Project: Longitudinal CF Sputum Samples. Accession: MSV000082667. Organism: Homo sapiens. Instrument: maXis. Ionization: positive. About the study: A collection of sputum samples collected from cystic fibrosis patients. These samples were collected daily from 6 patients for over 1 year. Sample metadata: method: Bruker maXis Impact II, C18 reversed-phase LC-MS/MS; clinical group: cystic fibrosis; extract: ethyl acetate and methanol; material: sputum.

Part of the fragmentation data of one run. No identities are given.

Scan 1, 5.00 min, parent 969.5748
strong (>30%): 388.096 501.186 572.223 643.261
medium (5-30%): 86.094 158.043 389.102 473.190 502.187 547.287 573.223 644.262 756.341 757.338

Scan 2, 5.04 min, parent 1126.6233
strong (>30%): 1126.624
weak (<5%): 1027.517

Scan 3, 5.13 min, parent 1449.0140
strong (>30%): 632.344 729.392 730.395
medium (5-30%): 341.181 420.231 438.235 535.290 536.290 614.331 615.328 633.348 731.401 876.464 877.459

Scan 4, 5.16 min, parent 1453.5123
strong (>30%): 632.341 729.393 730.398
medium (5-30%): 167.116 438.235 535.291 536.290 614.329 633.353 731.405 876.468 877.463
weak (<5%): 439.243 1016.049

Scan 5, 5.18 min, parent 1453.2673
strong (>30%): 729.393 730.397
medium (5-30%): 438.238 535.288 536.292 614.331 615.327 632.337 633.342 731.397 876.456 877.471
weak (<5%): 264.167 420.223

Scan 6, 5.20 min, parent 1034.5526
strong (>30%): 215.137
medium (5-30%): 86.091 199.179 216.142 227.175 230.077 244.131 342.203 343.164 343.202 456.251 541.338 569.328 585.333

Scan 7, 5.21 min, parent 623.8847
strong (>30%): 622.028
medium (5-30%): 86.091 123.038 187.142 188.150 197.124 321.132 363.174 413.979 475.994 477.984 540.008 558.025
weak (<5%): 415.978

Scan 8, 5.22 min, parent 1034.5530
strong (>30%): 215.138
medium (5-30%): 129.100 199.178 216.141 227.175 230.074 342.203 343.165 411.223 456.246 524.303 585.324 700.386 799.458

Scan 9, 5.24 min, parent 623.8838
strong (>30%): 622.029
medium (5-30%): 353.157 413.979 475.994 540.002

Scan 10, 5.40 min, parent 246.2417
strong (>30%): 246.243
medium (5-30%): 88.068 106.084 130.997 147.115 169.080 228.230

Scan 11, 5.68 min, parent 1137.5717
strong (>30%): 138.053 168.062 186.074 204.086 215.138 274.093 292.101 366.140
medium (5-30%): 167.031 187.142 197.043 205.092 215.057 500.305

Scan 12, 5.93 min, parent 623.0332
strong (>30%): 393.972 415.974 455.990 540.011 623.028
medium (5-30%): 209.078 476.003 541.008 558.025
